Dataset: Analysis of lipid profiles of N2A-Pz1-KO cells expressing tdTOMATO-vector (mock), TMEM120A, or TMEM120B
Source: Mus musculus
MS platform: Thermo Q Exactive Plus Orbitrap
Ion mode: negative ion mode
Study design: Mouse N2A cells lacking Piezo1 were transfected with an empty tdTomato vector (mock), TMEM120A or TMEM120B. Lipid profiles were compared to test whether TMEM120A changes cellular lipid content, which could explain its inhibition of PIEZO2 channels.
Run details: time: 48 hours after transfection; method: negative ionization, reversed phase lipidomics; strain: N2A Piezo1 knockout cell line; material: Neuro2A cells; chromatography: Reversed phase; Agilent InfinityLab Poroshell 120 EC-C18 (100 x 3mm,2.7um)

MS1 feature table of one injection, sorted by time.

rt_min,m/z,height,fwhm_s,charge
13.28,634.490,1.7e5,14,-
13.28,1703.129,1.4e5,4,-
13.28,848.523,1.3e5,12,1
13.28,738.500,1.3e5,10,-
13.28,720.520,1.2e5,16,-
13.28,1528.199,1.2e5,7,1
13.28,794.593,1.2e5,11,-
13.28,1582.161,1.1e5,6,1
13.28,678.473,9.6e4,9,-
13.29,1595.106,4.5e5,11,-
13.29,763.601,3.9e5,12,1
13.29,663.480,1.5e5,12,-
13.29,934.581,1.5e5,15,1
13.29,986.784,1.3e5,10,-
13.29,257.240,1.2e5,16,-
13.29,789.857,1.0e5,11,-
13.31,1621.121,4.6e5,9,1
13.31,954.571,3.3e5,13,-
13.31,1114.723,2.9e5,8,2
13.31,473.283,9.4e4,28,-
13.31,1481.499,8.3e4,4,-
13.31,869.604,6.9e4,8,-
13.32,633.487,4.5e5,15,-
13.32,790.595,2.7e5,13,-
13.32,351.327,2.5e5,13,-
13.32,1568.086,1.7e5,14,-
13.32,1704.135,8.6e4,7,-
13.32,347.277,7.3e4,7,-
13.32,366.271,7.2e4,3,-
13.32,1526.121,6.6e4,5,-
13.33,1546.105,3.6e5,10,1
13.33,1127.731,3.5e5,9,1
13.33,972.592,3.2e5,12,-
13.33,716.526,2.2e5,4,1
13.33,259.999,1.2e5,26,-
13.33,854.303,1.2e5,7,-
13.33,467.447,1.2e5,9,-
13.33,1494.005,9.7e4,6,-
13.33,716.495,9.5e4,4,-
13.33,288.995,9.3e4,12,-
13.33,465.009,9.2e4,20,-
13.33,932.623,8.9e4,8,-
13.33,217.035,6.2e4,5,-
13.35,873.589,5.3e5,13,-
13.35,775.599,5.2e5,13,1
13.35,877.584,3.8e5,16,-
13.35,712.493,3.2e5,23,1
13.35,575.411,2.1e5,8,-
13.35,955.574,1.9e5,12,-
13.35,1631.123,1.8e5,8,-
13.35,1420.043,1.2e5,8,-
13.35,939.598,1.1e5,10,-
13.36,862.338,5.6e5,14,-
13.36,659.502,4.7e5,15,1
13.36,852.601,4.6e5,18,-
13.36,1218.750,3.5e5,13,1
13.36,516.392,1.7e5,14,-
13.36,653.374,1.6e5,14,-
13.36,534.489,7.6e4,4,-
13.36,784.670,7.4e4,7,-
13.38,1572.118,3.0e5,8,1
13.38,816.537,2.9e5,14,1
13.38,816.616,2.1e5,4,1
13.38,1136.725,1.9e5,19,1
13.38,1647.145,1.7e5,12,1
13.38,814.680,1.2e5,8,-
13.38,483.348,1.2e5,7,-
13.38,284.259,1.1e5,7,-
13.38,226.058,1.1e5,7,-
13.38,875.542,1.1e5,13,-
13.38,1014.531,1.0e5,8,-
13.38,1534.109,9.5e4,7,-
13.38,763.572,8.3e4,4,-
13.38,960.599,8.0e4,7,-
13.38,267.144,6.5e4,11,-
13.39,1128.232,4.5e5,10,1
13.39,922.582,3.1e5,11,1
13.39,736.557,2.2e5,12,-
13.39,1598.131,2.1e5,11,1
13.39,1630.120,1.9e5,8,-
13.39,650.440,1.8e5,12,-
13.39,694.468,1.5e5,11,-
13.39,771.502,1.3e5,10,-
13.39,763.462,1.1e5,11,-
13.39,609.902,1.0e5,31,-
13.39,1467.907,1.0e5,12,-
13.39,1421.046,9.8e4,8,-
13.39,860.567,9.4e4,9,-
13.40,853.300,4.5e5,10,-
13.40,879.598,3.5e5,14,1
13.40,820.553,3.1e5,27,-
13.40,838.621,2.1e5,26,1
13.40,1446.058,1.9e5,9,-
13.40,1140.739,1.9e5,11,2
13.40,980.586,1.8e5,11,1
13.40,1657.148,9.4e4,3,-
13.40,973.596,9.1e4,10,-
13.40,204.147,7.1e4,5,-
13.42,846.343,2.9e5,12,-
13.42,888.353,1.3e5,8,-
13.43,1261.817,5.9e5,14,1
13.43,1574.134,4.7e5,10,1
13.43,735.555,3.9e5,15,-
13.43,1543.165,2.5e5,7,1
13.43,1569.179,2.5e5,9,1
13.43,770.498,1.9e5,12,-
13.43,313.078,1.9e5,29,-
13.43,1482.113,1.7e5,5,1
13.45,853.276,2.5e5,13,-
13.45,488.895,2.4e5,18,-
13.45,844.515,2.1e5,12,1
13.45,1141.742,1.4e5,8,-
13.45,1536.121,1.3e5,4,-
13.46,876.636,5.8e5,12,1
13.46,819.553,5.5e5,13,-
13.46,903.599,4.3e5,12,-
13.46,874.593,2.9e5,16,-
13.46,1135.722,2.7e5,17,-
13.46,1161.737,2.6e5,13,-
13.46,239.060,2.5e5,11,-
13.46,430.871,2.4e5,19,-
13.46,794.530,1.9e5,7,-
13.46,781.580,1.7e5,9,1
13.46,1624.141,1.6e5,17,1
13.46,623.482,1.4e5,6,-
13.46,1562.136,1.2e5,6,-
13.46,534.000,1.2e5,50,-
13.46,221.023,1.1e5,4,-
13.47,792.536,6.0e5,17,-
13.47,509.338,4.4e5,9,1
13.47,796.513,4.3e5,9,-
13.47,675.499,4.1e5,13,1
13.47,829.598,3.4e5,20,-
13.47,218.031,3.3e5,9,-
13.47,797.606,2.9e5,10,1
13.47,787.578,2.4e5,10,-
13.47,508.342,2.4e5,8,-
13.47,812.586,2.2e5,15,1
13.47,572.463,2.2e5,7,-
13.47,612.521,1.8e5,6,-
13.47,899.605,1.7e5,10,-
13.47,1601.151,1.6e5,12,-
13.47,755.957,1.4e5,5,2
13.47,865.313,1.3e5,12,-
13.47,780.534,1.1e5,8,-
13.49,828.577,6.0e5,11,1
13.49,558.466,4.2e5,8,1
13.49,832.570,3.8e5,12,1
13.49,586.375,3.3e5,7,-
13.49,788.583,3.2e5,13,-
13.49,886.582,2.9e5,11,-
13.49,587.371,2.8e5,6,-
13.49,854.269,2.6e5,12,-
13.49,567.356,2.2e5,11,-
13.49,579.394,2.2e5,32,-
13.49,545.384,2.1e5,14,-
13.49,717.518,2.0e5,13,-
13.49,869.604,2.0e5,9,-
13.49,801.586,1.9e5,28,-
13.49,855.247,1.9e5,10,-
13.49,843.555,1.9e5,12,-
13.49,439.379,1.9e5,27,-
13.49,1472.071,1.8e5,13,1
13.49,340.203,1.7e5,14,-
13.49,946.643,1.6e5,7,-
13.49,750.511,1.4e5,13,-
13.49,585.379,1.3e5,6,-
13.49,630.383,1.3e5,4,-
13.49,941.616,1.2e5,7,-
13.49,518.368,1.0e5,4,-
13.49,559.360,9.2e4,4,-
13.50,852.273,5.6e5,12,-
13.50,924.597,4.4e5,11,-
13.50,820.512,4.2e5,8,1
13.50,694.272,4.1e5,7,-
13.50,464.335,3.7e5,5,-
13.50,219.028,3.0e5,8,-
13.50,873.639,2.9e5,9,1
13.50,948.599,2.6e5,10,1
13.50,580.364,2.5e5,11,2
13.50,823.570,2.5e5,10,-
13.50,721.290,2.3e5,7,-
13.50,1496.071,2.3e5,10,1
13.50,477.371,2.2e5,8,-
13.50,563.371,2.0e5,7,-
13.50,1508.129,1.9e5,13,1
13.50,655.389,1.9e5,12,-
13.50,217.035,1.8e5,11,-
13.50,720.483,1.5e5,13,-
13.50,293.179,1.4e5,13,-
13.50,1341.826,1.4e5,7,-
13.50,896.617,1.4e5,12,-
13.50,305.023,1.2e5,13,-
13.50,817.298,1.2e5,10,-
13.50,397.369,1.2e5,11,-
13.52,621.583,3.8e5,10,1
13.52,488.379,3.4e5,8,-
13.52,428.874,3.2e5,44,-
13.52,904.605,3.0e5,12,1
13.52,527.431,2.8e5,12,-
13.52,753.543,2.5e5,12,-
13.52,490.892,2.4e5,17,-
13.52,791.535,2.3e5,4,-
13.52,780.251,2.2e5,7,-
13.52,685.347,1.9e5,7,-
13.52,797.517,1.8e5,13,-
13.52,1600.146,1.7e5,18,-
13.52,693.456,1.6e5,11,-
13.52,521.359,1.6e5,4,-
13.52,534.363,1.5e5,7,-
13.52,696.269,1.3e5,4,-
13.52,204.036,1.3e5,9,-
13.52,1563.137,1.3e5,8,-
13.52,973.603,1.2e5,4,-
13.52,928.610,1.2e5,7,-
13.52,379.252,1.1e5,8,-
13.52,878.642,1.0e5,10,-
13.52,262.038,1.0e5,6,-
13.53,776.555,4.5e5,5,-
13.53,762.568,3.8e5,9,1
13.53,583.514,3.0e5,11,-
13.53,759.502,2.7e5,12,-
13.53,562.375,2.1e5,8,-
13.53,783.518,1.9e5,9,-
13.53,736.478,1.8e5,14,-
13.53,375.303,1.8e5,5,-
13.53,864.637,1.7e5,13,-
13.53,499.473,1.4e5,10,-
13.53,1249.818,1.3e5,9,-
13.53,926.651,1.2e5,6,-
13.53,647.466,9.8e4,5,-
13.53,1595.194,8.9e4,5,-
13.54,421.330,5.0e5,8,1
13.54,800.584,4.7e5,12,-
13.54,648.497,3.6e5,10,1
13.54,863.334,3.3e5,12,-
13.54,816.294,3.0e5,11,-
13.54,870.530,2.0e5,8,1
13.54,1523.088,2.0e5,8,-
13.54,1162.741,1.9e5,14,-
13.54,533.382,1.8e5,7,-
13.54,920.625,1.8e5,10,-
13.54,467.244,1.6e5,20,-
13.54,807.553,1.4e5,5,-
13.54,1560.155,1.4e5,12,-
13.54,429.051,1.2e5,9,-
13.54,929.614,1.2e5,8,-
13.54,432.868,1.2e5,35,-
13.54,465.009,1.1e5,12,-
13.54,366.271,9.6e4,11,-
13.56,393.374,4.8e5,15,1
13.56,895.613,4.1e5,14,-
13.56,692.452,3.3e5,13,-
13.56,838.600,3.0e5,10,1
13.56,447.346,2.6e5,7,-
13.56,1534.141,1.8e5,12,1
13.56,435.315,1.6e5,7,-
13.56,1483.095,1.6e5,6,-
13.56,845.570,1.3e5,6,-
13.56,1529.187,1.3e5,5,-
13.57,824.583,5.8e5,11,1
13.57,555.511,4.2e5,10,1
13.57,752.540,3.3e5,8,-
13.57,925.600,2.1e5,14,-
13.57,871.619,2.1e5,12,1
13.57,834.588,2.0e5,14,-
13.57,902.651,1.4e5,6,-
13.57,912.597,1.4e5,6,-
13.57,1545.181,1.3e5,3,1
13.57,609.902,1.2e5,12,-
13.57,1456.078,1.1e5,6,-
13.57,1558.140,1.1e5,5,-
13.58,1510.143,3.6e5,7,1
13.58,1498.085,3.1e5,9,1
13.58,845.604,3.1e5,12,-
13.58,558.485,2.1e5,6,-
13.58,426.877,2.1e5,38,-
13.58,789.586,1.0e5,8,-
13.60,803.583,5.9e5,23,-
13.60,846.530,5.6e5,8,1
13.60,934.639,4.4e5,6,1
13.60,1526.140,4.0e5,5,1
13.60,591.572,3.3e5,14,-
13.60,699.480,3.0e5,29,-
13.60,1587.185,2.0e5,7,-
13.60,663.535,1.8e5,8,-
13.60,822.528,1.6e5,8,-
13.60,1482.093,1.5e5,8,-
13.60,914.651,1.5e5,8,-
13.60,427.360,1.3e5,8,-
13.60,956.586,1.3e5,4,-
13.60,514.492,1.2e5,8,-
13.61,408.393,3.9e5,17,-
13.61,1129.746,3.3e5,5,2
13.61,851.603,3.0e5,13,-
13.61,634.409,2.0e5,19,-
13.61,650.404,1.9e5,17,-
13.61,401.344,1.8e5,10,-
13.61,445.351,1.6e5,10,-
13.61,1122.251,1.6e5,5,-
13.61,486.898,1.3e5,12,-
13.63,884.603,2.1e5,10,1
13.63,511.484,1.7e5,7,-
13.63,651.948,1.4e5,8,-
13.63,223.028,1.2e5,18,-
13.63,943.632,9.3e4,5,-
13.64,952.290,5.0e5,8,1
13.64,1163.753,3.4e5,14,1
13.64,1602.164,3.1e5,11,1
13.64,513.489,2.6e5,12,-
13.64,1571.195,2.3e5,6,1
13.64,1098.909,1.5e5,7,-
13.64,1626.162,1.3e5,11,1
13.64,1565.154,1.1e5,7,-
13.64,211.098,8.7e4,5,-
13.65,1142.753,6.0e5,7,2
13.65,1536.157,5.2e5,10,1
13.65,1524.100,4.8e5,9,1
13.65,1576.151,3.5e5,10,1
13.65,786.612,2.9e5,10,1
13.65,240.983,2.0e5,18,-
13.65,982.602,2.0e5,7,-
13.65,1421.507,1.6e5,3,-
13.65,1522.538,1.6e5,6,2
13.65,463.012,1.5e5,6,-
13.65,1549.189,1.4e5,4,-
13.65,1474.085,1.3e5,12,-
13.65,227.054,1.1e5,7,-
13.65,1634.150,1.1e5,5,1
13.67,1612.208,4.1e5,6,1
13.67,952.267,2.6e5,9,1
13.67,744.526,1.4e5,6,-
13.67,259.999,1.1e5,9,-
13.68,764.583,4.6e5,22,1
13.70,961.666,3.6e5,13,-
13.70,796.549,2.8e5,27,1
13.70,1660.174,2.7e5,9,1
13.70,1639.231,2.6e5,8,1
13.70,1303.039,1.7e5,7,-
13.70,204.902,1.2e5,7,-
13.71,877.620,3.9e5,13,-
13.71,536.495,2.8e5,9,-
13.71,204.651,2.4e5,15,-
13.71,1144.760,1.5e5,5,-
13.71,817.843,1.5e5,6,-
13.71,383.353,1.3e5,7,-
13.71,1524.048,9.8e4,6,-
13.72,677.553,5.1e5,9,1
13.72,391.358,4.6e5,12,-
13.72,1562.172,4.1e5,8,1
13.72,661.556,4.1e5,12,-
13.72,776.526,3.2e5,11,1
13.72,687.535,2.9e5,16,-
13.72,253.217,2.1e5,22,-
13.72,1501.104,1.8e5,8,-
13.72,700.483,1.8e5,17,-
13.74,1607.190,5.3e5,12,-
13.74,818.625,4.7e5,11,-
13.74,822.320,3.7e5,7,-
13.74,241.217,3.5e5,16,-
13.74,771.561,3.1e5,7,-
13.74,285.271,2.9e5,22,-
13.74,392.361,2.1e5,9,-
13.74,257.240,2.1e5,12,-
13.74,269.212,2.0e5,7,-
13.74,581.372,2.0e5,6,-
13.74,267.144,1.7e5,21,-
13.74,412.387,1.5e5,12,-
13.74,818.851,1.2e5,7,-
13.74,1266.842,1.2e5,8,-
13.75,820.565,3.9e5,16,-
13.75,961.023,3.3e5,13,-
13.75,758.291,3.1e5,6,-
13.75,662.559,3.1e5,12,-
13.75,661.518,3.1e5,8,-
13.75,960.658,1.9e5,12,2
13.75,1484.108,1.9e5,11,1
13.75,738.282,1.7e5,8,-
13.75,421.405,1.1e5,7,-
13.77,250.145,4.5e5,7,-
13.77,702.509,3.8e5,7,-
13.77,1638.231,3.5e5,10,-
13.77,798.304,2.2e5,11,-
13.77,960.353,2.2e5,9,-
13.77,720.537,2.1e5,6,-
13.77,1589.189,2.1e5,13,-
13.77,1665.248,2.0e5,5,-
13.77,881.634,1.5e5,4,-
13.77,297.243,1.4e5,33,-
13.77,820.063,1.4e5,4,-
13.78,1476.103,5.7e5,10,1
13.78,729.527,5.6e5,12,-
13.78,204.580,5.4e5,12,-
13.78,819.345,5.1e5,13,-
13.78,453.395,4.8e5,11,-
13.78,257.240,2.1e5,19,-
13.78,1155.761,2.1e5,9,-
13.78,1042.844,2.0e5,14,-
13.78,204.831,1.9e5,12,-
13.78,817.852,1.6e5,4,-
